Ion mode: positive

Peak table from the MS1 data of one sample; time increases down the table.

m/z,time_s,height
560.772,137,9.3e3
815.421,137,3.8e3
556.605,137,3.5e3
407.193,137,3.5e3
571.763,137,3.3e3
417.705,137,3.1e3
386.834,137,2.6e3
676.326,138,9.6e3
357.640,138,9.3e3
340.683,138,7.2e3
419.886,138,6.7e3
308.194,138,5.1e3
582.754,138,5.0e3
446.262,138,3.8e3
340.687,138,6.9e3
553.792,138,3.9e3
230.141,138,4.8e3
353.219,138,3.4e3
437.173,138,3.3e3
201.110,138,3.2e3
711.333,138,3.1e3
136.061,138,9.5e3
594.831,138,6.6e3
409.538,138,4.4e3
456.771,138,3.6e3
502.267,138,3.3e3
437.180,138,3.2e3
230.889,138,3.0e3
304.152,138,2.7e3
375.187,139,5.9e3
271.916,139,3.4e3
402.892,139,3.4e3
361.890,139,2.7e3
330.199,139,2.7e3
502.468,139,2.5e3
239.969,139,7.8e3
334.175,139,4.5e3
195.961,139,2.9e3
634.342,139,1.3e4
498.262,139,5.0e3
474.259,139,4.0e3
474.513,139,3.7e3
673.821,139,2.8e3
379.810,139,2.8e3
601.369,140,9.8e3
623.349,140,8.7e3
346.222,140,8.3e3
425.724,140,4.1e3
631.334,140,3.9e3
379.609,140,3.0e3
664.810,140,2.8e3
435.240,140,8.9e3
612.361,140,8.1e3
292.171,140,4.0e3
166.123,140,3.7e3
675.798,140,3.7e3
370.211,140,3.4e3
479.251,140,2.6e3
170.060,140,1.5e4
289.049,140,1.2e4
132.079,140,8.4e3
115.053,140,8.4e3
117.056,140,7.8e3
306.039,140,5.0e3
142.065,140,4.8e3
373.001,140,4.7e3
302.078,140,4.1e3
178.132,140,4.0e3
437.756,140,3.7e3
686.788,140,3.3e3
622.827,140,3.0e3
454.211,140,2.8e3
336.671,140,2.7e3
622.328,141,9.3e3
159.092,141,9.3e3
430.726,141,7.9e3
622.076,141,6.6e3
130.064,141,6.2e3
227.078,141,5.6e3
178.135,141,4.0e3
365.184,141,3.8e3
498.065,141,3.8e3
361.208,141,3.5e3
329.193,141,3.5e3
481.279,141,2.8e3
361.461,141,2.6e3
815.332,141,6.8e3
509.781,141,4.4e3
643.273,141,3.7e3
284.071,141,3.2e3
497.861,141,3.2e3
632.282,141,3.1e3
387.556,141,9.1e3
590.313,141,5.8e3
580.829,141,4.6e3
340.190,141,4.4e3
535.673,141,2.8e3
621.298,141,2.5e3
588.556,142,1.2e4
471.048,142,1.1e4
369.202,142,8.7e3
453.208,142,6.7e3
708.112,142,6.2e3
566.892,142,6.0e3
567.090,142,5.4e3
566.689,142,4.7e3
567.293,142,3.9e3
590.060,142,3.9e3
589.059,142,3.8e3
535.876,142,3.8e3
501.491,142,3.7e3
553.300,142,3.4e3
536.073,142,3.3e3
529.277,142,3.3e3
529.024,142,2.8e3
717.848,142,2.6e3
510.218,142,1.3e4
708.356,142,9.5e3
588.306,142,9.1e3
470.848,142,8.9e3
532.199,142,8.7e3
548.167,142,8.6e3
471.249,142,8.4e3
501.737,142,5.0e3
471.451,142,4.3e3
460.242,142,3.9e3
350.176,142,3.6e3
416.439,142,2.9e3
329.144,142,2.5e3
734.301,142,5.8e3
386.628,142,4.8e3
416.189,142,3.3e3
352.203,142,3.0e3
173.929,142,2.9e3
597.791,142,2.5e3
410.226,143,3.6e3
395.881,143,3.0e3
441.333,143,5.6e3
472.910,143,5.1e3
430.245,143,4.0e3
221.169,143,3.9e3
258.133,143,3.5e3
405.217,143,3.0e3
435.235,143,1.2e4
257.979,143,1.0e4
236.070,143,3.9e3
114.091,143,3.5e3
704.299,143,1.1e4
435.483,143,1.0e4
371.627,143,9.6e3
579.976,143,6.3e3
450.743,143,3.7e3
351.729,143,3.4e3
534.290,143,3.2e3
378.875,143,3.1e3
301.076,143,2.8e3
419.697,144,6.7e3
438.256,144,5.8e3
548.630,144,4.5e3
292.507,144,3.6e3
446.214,144,3.3e3
397.208,144,2.5e3
509.607,144,2.5e3
437.261,144,1.1e4
505.240,144,7.7e3
279.096,144,6.9e3
130.016,144,2.9e3
438.671,144,2.8e3
518.259,144,1.2e4
278.604,144,6.3e3
431.228,144,3.8e3
680.363,144,2.8e3
359.656,144,2.7e3
343.200,144,2.6e3
459.243,144,2.6e3
433.002,144,2.5e3
433.254,144,2.5e3
338.804,145,3.4e3
507.703,145,2.7e3
218.151,145,5.9e3
261.143,145,4.6e3
504.989,145,4.4e3
419.562,145,3.5e3
271.913,145,3.4e3
453.729,145,3.4e3
543.526,145,3.1e3
281.113,145,3.0e3
513.254,145,1.2e4
329.130,145,1.1e4
70.012,145,5.9e3
344.858,145,5.0e3
543.778,145,3.6e3
241.995,145,2.9e3
372.546,145,2.9e3
472.240,146,3.4e3
345.189,146,3.1e3
676.339,146,2.7e3
312.094,146,2.7e3
516.779,146,2.7e3
283.175,146,1.5e4
